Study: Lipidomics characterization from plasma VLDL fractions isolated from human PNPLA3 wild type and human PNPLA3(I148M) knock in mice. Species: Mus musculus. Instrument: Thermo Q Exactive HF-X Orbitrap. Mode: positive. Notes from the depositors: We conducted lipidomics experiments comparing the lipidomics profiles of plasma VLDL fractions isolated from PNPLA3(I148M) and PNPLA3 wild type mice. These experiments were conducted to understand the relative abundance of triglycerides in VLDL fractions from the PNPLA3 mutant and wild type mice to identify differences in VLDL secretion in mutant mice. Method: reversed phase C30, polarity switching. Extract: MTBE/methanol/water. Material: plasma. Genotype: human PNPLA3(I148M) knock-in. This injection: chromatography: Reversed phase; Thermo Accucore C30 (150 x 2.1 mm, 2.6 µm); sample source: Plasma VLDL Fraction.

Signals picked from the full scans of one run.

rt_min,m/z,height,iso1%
12.88,707.4919,1.3e6,35
12.88,834.6037,9.0e5,41
12.89,837.5916,9.1e5,68
12.89,790.5750,7.8e5,58
12.89,727.4663,7.0e5,-
12.96,663.4543,9.5e6,47
12.96,680.4809,7.0e6,-
12.96,685.4362,3.7e6,48
12.96,766.5388,1.0e6,41
12.96,682.4870,9.0e5,-
12.96,801.4958,7.4e5,-
12.98,726.4634,1.1e6,-
13.00,217.1047,9.9e5,-
13.03,820.5871,1.5e6,46
13.09,729.6611,8.5e5,46
13.10,716.5226,8.6e5,57
13.12,796.5849,9.8e5,56
13.13,753.6786,1.7e6,-
13.13,753.7177,8.5e5,-
13.15,775.5957,1.3e7,44
13.15,764.6028,1.3e6,98
13.15,776.0977,7.5e5,-
13.16,753.6143,3.2e8,45
13.16,752.6085,2.1e7,-
13.16,774.5906,9.7e5,-
13.18,904.5915,4.9e6,56
13.18,789.6835,1.5e6,51
13.19,627.5346,1.9e6,40
13.19,887.5657,1.2e6,42
13.19,751.5995,7.9e5,-
13.21,784.5856,2.2e7,51
13.23,746.5705,1.2e6,44
13.23,745.6573,1.1e6,54
13.26,748.5285,2.0e6,48
13.26,792.5907,1.5e6,49
13.28,818.6071,8.9e5,55
13.34,810.6004,2.3e6,47
13.35,766.5752,1.5e6,49
13.37,772.5856,1.3e6,50
13.46,796.5859,2.6e6,49
13.47,711.5672,5.2e6,41
13.63,261.1098,1.2e6,-
13.65,684.2039,7.0e6,64
13.69,768.5910,2.5e6,52
13.71,772.5859,3.7e6,48
13.74,794.6065,1.9e6,58
13.77,714.6595,7.5e5,-
13.81,713.6562,1.4e6,-
13.82,735.6372,1.2e6,55
13.87,860.6175,7.2e5,55
13.93,834.6018,3.9e7,53
13.94,856.5837,8.5e5,54
13.96,744.5909,1.2e6,38
13.97,731.6070,2.2e6,47
13.99,734.5702,1.2e7,45
14.09,760.5861,1.1e8,46
14.09,782.5680,3.6e6,41
14.23,792.5544,1.5e6,51
14.32,723.6020,9.2e6,49
14.32,202.6457,9.7e5,16
14.34,810.6017,9.9e7,51
14.34,832.5833,3.2e6,56
14.34,745.6565,7.5e5,-
14.42,837.6218,1.1e6,-
14.44,1005.8578,2.0e7,-
14.44,1007.8643,4.9e6,23
14.44,1042.9281,9.8e5,-
14.44,1022.8354,7.9e5,45
14.44,1068.9425,7.5e5,-
14.45,983.8760,2.9e7,70
14.45,1000.9025,2.2e6,67
14.48,550.6289,8.8e6,41
14.48,1071.9399,2.8e6,73
14.48,1027.9135,1.6e6,87
14.50,1006.8610,1.3e7,-
14.50,985.8852,1.2e7,42
14.50,963.9072,6.5e6,69
14.50,1021.8315,1.2e6,-
14.50,1043.9391,9.5e5,-
14.50,227.0703,7.7e5,-
14.50,1041.9293,7.2e5,-
14.51,1003.8419,6.9e5,63
14.55,786.6017,1.2e8,49
14.58,808.5835,3.5e6,53
14.61,768.5549,2.7e6,56
14.85,744.5550,9.4e5,55
14.98,836.6176,7.7e5,60
15.00,758.2228,7.8e6,72
15.00,774.6017,9.2e5,50
15.01,812.6174,1.1e7,50
15.04,776.5599,1.2e6,53
15.22,746.6064,1.5e6,-
15.24,824.6172,1.0e6,54
15.34,778.5755,1.3e6,49
15.45,752.5599,7.9e5,36
15.46,800.6175,2.0e6,54
15.60,785.6541,2.0e6,45
15.74,762.6015,2.0e6,52
15.74,754.5758,8.2e5,48
15.75,759.6382,1.3e6,47
15.79,788.6173,1.2e7,49
15.86,811.6696,5.1e6,53
15.90,610.5404,1.5e6,39
15.91,605.5842,1.5e6,44
16.06,838.6330,7.2e5,55
16.09,785.6540,1.6e6,46
16.15,832.2416,5.3e6,-
16.17,833.2423,4.5e6,80
16.28,814.6331,1.0e6,-
16.36,799.6698,1.2e6,56
16.97,906.2604,4.3e6,85
16.98,813.6853,1.9e7,53
16.99,835.6670,6.9e5,54
17.08,691.6118,3.2e6,49
17.08,686.6570,2.7e6,45
17.08,669.6297,1.9e6,50
17.08,649.6611,1.1e6,47
17.08,757.6937,9.8e5,49
17.08,671.6424,8.6e5,39
17.19,787.6696,1.0e7,50
17.19,225.1711,4.3e6,-
17.60,980.2793,3.3e6,92
17.63,961.8320,1.1e6,67
17.64,939.8498,7.3e5,72
17.79,801.6853,2.2e6,49
17.92,989.8632,3.2e6,71
17.92,967.8813,3.1e6,73
17.92,947.9125,1.0e6,72
17.96,648.6295,1.1e6,46
18.13,1055.2993,3.4e6,96
18.13,1054.2985,3.1e6,-
18.14,622.6142,7.6e5,43
18.31,815.7008,4.4e6,56
18.46,989.8629,5.8e6,69
18.46,967.8812,5.5e6,70
18.46,984.9063,9.7e5,92
18.48,947.9122,1.3e6,68
18.55,209.1762,1.4e6,-
18.56,1128.3178,2.4e6,105
18.96,215.1255,8.6e5,-
19.00,355.2817,8.0e5,-
19.06,650.6452,1.0e6,57
19.12,940.7404,2.3e6,68
19.16,990.7558,9.6e5,87
19.27,812.6560,1.0e6,57
19.35,916.7400,1.6e6,66
19.37,966.7556,6.7e6,69
19.37,971.7108,1.7e6,69
19.40,1016.7714,1.4e6,79
19.57,942.7557,1.6e7,67
19.57,947.7110,3.6e6,58
19.57,1013.7926,1.5e6,59
19.59,992.7714,9.1e6,75
19.59,997.7269,1.5e6,77
19.59,1063.8105,7.2e5,89
19.60,866.7241,1.1e6,57
19.68,892.7398,1.5e6,-
19.78,923.7111,1.6e6,64
19.78,989.7936,7.9e5,67
19.79,968.7716,2.7e7,70
19.79,918.7556,9.2e6,64
19.79,973.7267,4.3e6,66
19.79,1039.8089,2.2e6,77
19.90,343.1727,1.8e6,-
19.90,893.7437,1.0e6,-
19.93,942.7555,1.2e6,74
19.99,965.7007,7.3e5,65
20.00,944.7714,3.6e7,70
20.00,949.7264,5.9e6,69
20.00,1015.8084,3.1e6,66
20.10,994.7866,7.9e6,75
20.10,894.7552,5.9e6,63
20.10,868.7396,3.2e6,65
20.10,999.7426,1.2e6,71
20.12,918.7553,2.4e6,69
20.12,842.7241,9.6e5,45
20.13,968.7707,3.3e6,69
20.17,925.7263,2.7e6,-
20.19,818.7238,1.1e6,59
20.25,849.6947,7.3e5,54
20.28,920.7711,1.8e7,69
20.28,870.7555,1.3e7,58
20.28,844.7396,3.8e6,60
20.28,991.8087,1.4e6,76
20.29,970.7868,2.4e7,68
20.29,975.7421,2.6e6,72
20.29,875.7113,1.9e6,67
20.29,1041.8248,1.7e6,77
20.29,941.7922,1.2e6,57
20.31,894.7555,1.3e7,64
20.31,899.7108,1.9e6,73
20.31,965.7927,1.0e6,70
20.32,944.7710,6.1e6,71
20.32,997.8046,1.1e6,-
20.32,949.7267,7.2e5,80
20.37,896.7706,2.0e7,61
20.37,901.7258,3.2e6,60
20.37,967.8074,1.6e6,76
20.44,868.7399,9.4e5,58
20.47,946.7870,6.2e7,68
20.47,951.7423,5.5e6,61
20.47,1017.8243,4.2e6,70
20.47,908.7712,7.2e5,71
20.48,870.7556,1.9e7,62
20.48,996.8019,1.7e6,94
20.48,941.7923,1.6e6,55
20.48,968.9171,8.6e5,81
20.50,920.7715,7.2e7,66
20.50,925.7265,6.6e6,65
20.50,991.8083,5.1e6,66
20.50,875.7113,2.2e6,57
20.50,941.7024,9.1e5,55
20.56,858.7556,1.6e6,72
20.56,884.7716,1.1e6,56
20.60,844.7397,1.1e6,-
20.65,927.7421,4.9e6,63
20.65,993.8243,3.5e6,72
20.66,922.7869,4.4e7,68
20.66,908.7711,1.2e6,54
20.66,934.7868,8.3e5,67
20.67,896.7713,4.6e7,62
20.67,901.7263,5.0e6,67
20.67,967.8084,3.2e6,66
20.67,794.7229,9.4e5,51
20.69,998.8177,1.2e6,64
20.70,972.8024,3.4e6,69
20.75,851.7108,4.2e6,59
20.75,917.7921,2.8e6,62
20.76,846.7555,3.6e7,58
20.78,820.7396,4.5e6,59
20.79,919.7156,7.8e5,57
20.81,969.8236,7.2e6,59
20.81,903.7417,6.7e6,65
20.81,965.8288,7.3e5,69
20.82,898.7865,9.5e7,65
20.82,224.6914,8.9e5,-
20.82,599.5031,7.8e5,39
20.82,914.8186,7.3e5,-
20.84,872.7712,1.8e8,63
20.84,877.7260,1.3e7,62
20.84,943.8081,1.3e7,69
20.84,218.1877,1.7e6,21
20.84,893.7002,1.3e6,67
20.84,218.1946,1.2e6,-
20.84,915.8138,1.2e6,75
20.84,218.4385,1.0e6,-
20.84,575.5027,9.0e5,41
20.84,928.7972,8.2e5,66
20.84,1029.8824,7.5e5,73
20.84,218.4453,7.3e5,-
20.85,939.8116,1.3e6,78
20.86,369.3509,8.1e5,-
20.86,268.0144,7.2e5,-
20.89,972.8013,2.5e6,74
20.91,948.8025,2.7e7,71
20.91,953.7582,2.0e6,68
20.91,1019.8406,1.5e6,80
20.91,700.6318,9.3e5,-
20.92,922.7872,6.5e7,66
20.92,927.7424,5.4e6,63
20.92,993.8245,4.3e6,66
20.94,910.7869,1.0e6,73
20.97,896.7715,9.5e6,64
20.97,974.8177,3.4e6,64
20.97,901.7266,1.0e6,75
20.97,967.8073,6.9e5,66
20.98,886.7870,3.0e6,64
21.00,865.7270,9.7e5,48
21.00,273.1671,9.5e5,-
21.01,860.7714,5.9e6,59
21.01,271.1515,2.3e6,14
21.01,408.3086,1.1e6,-
21.01,851.6805,1.1e6,64
21.06,217.1047,1.7e6,-
21.07,924.8027,3.6e7,66
21.07,929.7580,3.4e6,61
21.07,995.8401,2.5e6,68
21.07,327.2505,2.3e6,-
21.07,255.1063,7.6e5,-
21.09,903.7424,3.9e6,68
21.10,898.7872,4.3e7,63
21.10,969.8247,2.6e6,69
21.13,872.7715,8.4e6,63
21.13,951.8208,4.2e6,35
21.14,896.8422,1.1e6,88
21.16,829.7995,3.1e8,55
21.16,828.7936,2.0e7,-
21.16,900.8371,1.9e7,61
21.16,834.7542,1.5e7,57
21.16,570.5473,4.8e6,42
21.16,207.4512,2.7e6,-
21.16,207.4449,2.6e6,-
21.16,872.8424,2.1e6,51
21.16,850.7282,1.9e6,60
21.16,856.8096,1.8e6,63
21.16,885.8235,1.5e6,63
21.16,207.7020,1.5e6,-
21.16,207.6957,1.3e6,-
21.16,871.8449,1.3e6,-
21.16,899.8325,1.2e6,-
21.16,986.9092,1.2e6,61
21.16,833.7472,9.4e5,-
21.16,884.8381,9.1e5,-
21.17,523.4720,1.9e6,32
21.17,882.8266,1.8e6,53
21.17,827.7857,7.7e5,-
21.19,936.8031,9.5e5,66
21.20,822.7553,7.5e6,50
21.20,921.7300,6.9e5,-
21.22,900.8015,1.2e8,65
21.22,971.8392,6.9e6,82
21.22,905.7579,4.9e6,66
21.22,953.8295,1.1e6,62
21.22,225.1952,1.1e6,-
21.22,225.2023,8.5e5,-
21.23,231.1089,3.9e6,-
21.23,349.2948,2.0e6,25
21.23,601.5184,1.8e6,53
21.23,796.7398,1.2e6,42
21.23,967.8421,7.3e5,-
21.23,336.3107,7.1e5,-
21.25,874.7870,3.7e8,61
21.25,945.8238,2.3e7,70
21.25,218.6915,3.2e6,20
21.25,366.3215,3.1e6,27
21.25,218.6983,3.0e6,18
21.25,218.9422,1.9e6,-
21.25,941.8303,1.8e6,77
21.25,895.7157,1.8e6,67
21.25,917.8295,1.8e6,73
21.25,218.9491,1.6e6,-
21.25,875.6893,1.4e6,-
21.25,930.8147,1.3e6,63
21.25,577.5183,1.3e6,35
21.25,424.3634,9.3e5,-
21.26,575.5038,1.6e6,41
21.26,1031.8985,1.1e6,72
21.26,916.8332,1.1e6,-
21.27,879.7417,1.4e7,61
21.27,773.6888,9.3e5,-
21.29,848.7712,6.4e7,58
21.29,926.8172,1.4e7,73
21.29,919.8065,3.8e6,71
21.29,997.8555,9.7e5,-
21.30,853.7265,4.3e6,61
21.33,912.8018,7.5e5,58
21.38,976.8344,1.8e6,70
21.38,343.1727,1.7e6,-
21.38,721.5861,9.3e5,45
21.39,707.6069,2.8e6,53
21.39,327.2505,2.1e6,20
21.39,371.2769,7.9e5,-
21.41,723.6020,8.6e6,51
21.41,862.7870,5.3e6,59
21.41,952.8323,3.2e6,-
21.44,950.8184,5.1e6,64
21.44,836.7714,2.2e6,55
21.44,704.6357,2.1e6,-
21.44,931.7732,8.8e5,60
21.45,914.8184,1.3e6,61
21.48,888.8029,4.8e6,64
21.48,924.8029,3.3e6,65
21.48,408.3087,1.2e6,-
21.48,810.7558,9.8e5,56
21.53,953.8367,1.7e6,-
21.53,285.1309,8.1e5,-
21.54,369.3517,3.1e6,-
21.54,688.6039,2.4e6,51
21.57,255.1063,8.1e5,-
21.58,907.7730,3.8e6,60
21.58,931.7756,9.0e5,-
21.60,902.8182,6.1e7,65
21.60,926.8183,1.4e7,66
21.60,973.8552,3.6e6,68
21.61,943.8455,1.1e6,75
21.63,876.8028,2.1e8,61
21.63,947.8397,1.2e7,65
21.63,881.7576,1.1e7,62
21.63,900.8025,6.7e6,61
21.63,577.5185,2.0e6,43
21.63,219.1956,1.9e6,19
21.63,603.5350,1.4e6,35
21.63,219.2025,1.4e6,19
21.63,219.4463,1.2e6,-
21.63,897.7323,1.1e6,57
21.63,919.8446,1.1e6,48
21.63,932.8312,9.6e5,59
21.63,219.4532,9.0e5,-
21.66,928.8330,1.6e7,65
21.66,999.8704,9.3e5,58
21.66,745.6566,7.2e5,-
21.66,933.7881,6.9e5,78
21.67,850.7869,4.6e7,61
21.67,921.8228,3.1e6,63
21.67,855.7429,2.8e6,59
21.70,882.7956,6.9e5,-
21.70,474.3906,6.9e5,28
21.72,714.6192,4.6e7,56
21.72,369.3516,3.7e7,30
21.72,824.7711,1.1e7,61
